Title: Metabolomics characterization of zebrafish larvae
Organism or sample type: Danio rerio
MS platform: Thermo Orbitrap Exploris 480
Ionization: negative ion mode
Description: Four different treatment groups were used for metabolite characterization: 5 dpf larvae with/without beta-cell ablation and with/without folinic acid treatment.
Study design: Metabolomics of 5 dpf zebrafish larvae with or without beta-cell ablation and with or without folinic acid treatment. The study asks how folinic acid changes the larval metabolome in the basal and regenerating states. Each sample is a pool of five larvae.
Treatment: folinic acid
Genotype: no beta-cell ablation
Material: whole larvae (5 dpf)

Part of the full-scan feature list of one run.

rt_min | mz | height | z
1.09 | 119.035 | 5.9e5 | -
1.10 | 103.040 | 4.5e6 | -
1.10 | 116.929 | 3.3e6 | -
1.10 | 134.895 | 2.3e6 | -
1.10 | 155.002 | 1.2e6 | -
1.10 | 136.892 | 7.2e5 | -
1.11 | 140.986 | 5.9e5 | -
1.12 | 340.796 | 6.6e5 | 1
1.18 | 194.906 | 9.9e5 | -
1.35 | 85.004 | 7.4e5 | -
1.45 | 85.004 | 7.1e5 | -
1.53 | 116.929 | 2.0e6 | -
1.65 | 93.009 | 1.5e6 | 1
1.70 | 185.028 | 3.0e6 | -
1.75 | 85.004 | 9.8e5 | -
1.79 | 197.003 | 2.4e8 | 1
1.79 | 117.046 | 7.8e6 | 1
1.79 | 198.001 | 1.9e6 | -
1.79 | 412.039 | 1.0e6 | 1
1.83 | 265.148 | 7.2e6 | 1
1.83 | 293.179 | 7.4e5 | -
1.83 | 85.004 | 7.3e5 | -
1.85 | 212.998 | 2.4e6 | 1
1.87 | 311.169 | 2.3e7 | 1
1.87 | 325.184 | 2.0e7 | 1
1.87 | 297.153 | 9.3e6 | 1
1.87 | 230.990 | 4.0e6 | 1
1.87 | 339.200 | 2.5e6 | 1
1.87 | 330.916 | 1.9e6 | 1
1.87 | 260.023 | 1.9e6 | 1
1.87 | 248.080 | 1.4e6 | 2
1.87 | 365.038 | 1.3e6 | 1
1.87 | 85.004 | 9.0e5 | -
1.87 | 309.174 | 6.2e5 | 1
1.89 | 227.997 | 5.9e5 | -
1.91 | 434.237 | 4.7e6 | 1
1.91 | 465.304 | 7.4e5 | 1
1.92 | 509.330 | 1.1e7 | 1
1.92 | 341.179 | 5.1e6 | 1
1.92 | 408.221 | 5.0e6 | 1
1.92 | 412.253 | 1.7e6 | 1
1.92 | 418.300 | 1.4e6 | 1
1.92 | 376.253 | 7.6e5 | 1
1.94 | 313.148 | 1.0e7 | 1
1.94 | 327.164 | 8.1e6 | 1
1.94 | 334.206 | 6.0e6 | 1
1.94 | 354.174 | 5.6e6 | 1
1.94 | 362.237 | 3.9e6 | 1
1.94 | 348.221 | 3.2e6 | 1
1.94 | 360.221 | 2.8e6 | 1
1.94 | 157.901 | 2.2e6 | -
1.94 | 369.980 | 2.1e6 | 1
1.94 | 346.206 | 1.8e6 | 1
1.94 | 358.206 | 1.5e6 | 1
1.94 | 344.190 | 1.2e6 | 1
1.94 | 178.880 | 1.1e6 | -
1.94 | 388.253 | 1.0e6 | 1
1.94 | 386.237 | 9.8e5 | 1
1.94 | 356.190 | 8.5e5 | 1
1.94 | 382.206 | 7.0e5 | 1
1.94 | 352.135 | 6.6e5 | 1
1.95 | 332.190 | 4.6e6 | 1
1.97 | 320.190 | 5.5e6 | 1
1.97 | 318.175 | 5.0e6 | 1
1.97 | 330.174 | 2.6e6 | 1
1.98 | 299.132 | 7.6e6 | 1
1.98 | 328.158 | 2.1e6 | 1
1.98 | 865.502 | 6.2e5 | 1
2.01 | 112.986 | 4.5e6 | 1
2.01 | 126.905 | 3.9e6 | -
2.03 | 244.029 | 6.6e6 | 1
2.03 | 306.175 | 6.1e6 | 1
2.03 | 304.159 | 2.3e6 | 1
2.03 | 330.138 | 2.1e6 | 1
2.04 | 292.159 | 6.3e6 | 1
2.04 | 285.117 | 3.1e6 | 1
2.04 | 515.305 | 2.5e6 | 1
2.04 | 226.830 | 2.2e6 | -
2.04 | 290.143 | 1.9e6 | 1
2.04 | 255.087 | 9.0e5 | 1
2.04 | 380.714 | 8.6e5 | -
2.04 | 336.185 | 8.4e5 | 1
2.04 | 207.012 | 7.8e5 | 1
2.04 | 357.174 | 7.7e5 | 1
2.04 | 302.143 | 7.2e5 | 1
2.04 | 300.127 | 6.9e5 | -
2.04 | 376.567 | 6.7e5 | -
2.05 | 400.180 | 8.6e6 | 1
2.05 | 276.128 | 4.5e6 | 1
2.05 | 316.739 | 7.4e5 | -
2.05 | 378.232 | 6.6e5 | 1
2.06 | 250.014 | 2.6e7 | 1
2.06 | 215.013 | 1.1e7 | 1
2.09 | 447.134 | 1.3e6 | -
2.10 | 278.143 | 6.3e6 | 1
2.10 | 274.112 | 5.6e6 | 1
2.10 | 246.985 | 1.9e6 | -
2.10 | 357.101 | 1.4e6 | 1
2.10 | 341.143 | 1.3e6 | 1
2.10 | 252.010 | 1.0e6 | -
2.10 | 116.929 | 7.3e5 | -
2.10 | 529.284 | 7.0e5 | -
2.10 | 474.217 | 6.8e5 | 1
2.10 | 343.158 | 6.3e5 | -
2.11 | 239.129 | 1.4e6 | 1
2.11 | 344.153 | 6.7e5 | 1
2.13 | 327.233 | 1.7e7 | 1
2.13 | 264.128 | 3.1e6 | 1
2.13 | 262.112 | 1.9e6 | 1
2.13 | 199.007 | 1.2e6 | 1
2.13 | 254.982 | 8.4e5 | 1
2.14 | 250.112 | 3.3e6 | 1
2.14 | 301.217 | 2.7e6 | 1
2.14 | 320.154 | 9.2e5 | 1
2.14 | 171.012 | 8.8e5 | -
2.14 | 350.201 | 7.3e5 | -
2.16 | 277.181 | 1.6e6 | 1
2.17 | 327.127 | 3.1e6 | 1
2.17 | 309.171 | 2.1e6 | 1
2.18 | 172.007 | 2.3e7 | 1
2.18 | 605.406 | 2.5e6 | 1
2.18 | 297.244 | 2.0e6 | 1
2.18 | 227.202 | 1.7e6 | -
2.18 | 318.138 | 1.3e6 | 1
2.18 | 249.150 | 1.3e6 | 1
2.18 | 384.149 | 8.9e5 | 1
2.20 | 116.929 | 6.6e5 | -
2.22 | 293.176 | 1.9e7 | 1
2.22 | 329.047 | 3.5e6 | 1
2.22 | 248.096 | 3.4e6 | 1
2.22 | 269.212 | 3.0e6 | 1
2.22 | 236.105 | 2.3e6 | 1
2.22 | 279.233 | 2.1e6 | 1
2.22 | 221.155 | 1.5e6 | 1
2.22 | 153.473 | 8.7e5 | -
2.22 | 311.223 | 8.4e5 | 1
2.22 | 372.053 | 7.8e5 | 1
2.22 | 299.259 | 7.5e5 | 1
2.22 | 253.123 | 7.2e5 | 1
2.22 | 375.052 | 7.2e5 | 1
2.22 | 329.249 | 7.1e5 | -
2.22 | 199.170 | 6.3e5 | -
2.22 | 299.202 | 6.2e5 | 1
2.22 | 325.202 | 6.0e5 | 1
2.23 | 255.197 | 1.2e6 | 1
2.23 | 334.170 | 9.2e5 | 1
2.23 | 189.052 | 7.6e5 | -
2.25 | 545.278 | 5.9e5 | 1
2.26 | 255.233 | 1.4e7 | 1
2.26 | 281.249 | 2.9e6 | 1
2.26 | 313.079 | 2.8e6 | 1
2.26 | 374.245 | 2.8e6 | 1
2.26 | 93.009 | 1.9e6 | 1
2.26 | 343.170 | 1.3e6 | 1
2.26 | 171.139 | 1.2e6 | 1
2.26 | 241.181 | 1.2e6 | 1
2.26 | 294.138 | 9.3e5 | -
2.26 | 271.228 | 6.5e5 | 1
2.27 | 531.299 | 1.0e8 | 1
2.27 | 313.112 | 3.7e6 | 1
2.27 | 417.250 | 2.0e6 | 1
2.27 | 534.299 | 1.6e6 | 1
2.27 | 420.250 | 1.2e6 | 1
2.27 | 283.192 | 1.2e6 | 1
2.27 | 247.044 | 9.5e5 | -
2.27 | 298.239 | 8.1e5 | 1
2.27 | 356.171 | 6.3e5 | -
2.27 | 290.050 | 6.3e5 | -
2.28 | 223.028 | 1.8e6 | -
2.29 | 239.060 | 4.8e6 | -
2.29 | 437.241 | 7.0e5 | 1
2.29 | 240.058 | 6.1e5 | 1
2.31 | 165.041 | 1.5e6 | -
2.31 | 239.092 | 8.5e5 | 1
2.31 | 297.047 | 8.5e5 | 1
2.31 | 161.914 | 6.4e5 | -
2.33 | 209.155 | 7.1e5 | -
2.34 | 117.046 | 6.3e6 | 1
2.34 | 253.145 | 1.3e6 | 1
2.35 | 85.004 | 9.0e5 | -
2.37 | 878.497 | 4.9e6 | 1
2.37 | 381.192 | 3.9e6 | 1
2.37 | 213.150 | 1.5e6 | 1
2.37 | 222.081 | 1.5e6 | 1
2.37 | 491.208 | 9.2e5 | 1
2.37 | 206.082 | 8.2e5 | 1
2.39 | 129.056 | 2.8e6 | 1
2.39 | 143.108 | 2.0e6 | 1
2.39 | 757.614 | 1.2e6 | -
2.39 | 389.218 | 8.9e5 | 1
2.39 | 756.611 | 6.8e5 | -
2.39 | 180.067 | 6.4e5 | 1
2.40 | 219.031 | 1.9e6 | 1
2.40 | 134.895 | 1.5e6 | -
2.40 | 233.046 | 1.3e6 | 1
2.40 | 187.134 | 8.3e5 | 1
2.41 | 93.009 | 1.7e6 | -
2.42 | 299.096 | 1.9e6 | 1
2.42 | 242.049 | 1.5e6 | 1
2.42 | 151.040 | 1.2e6 | 1
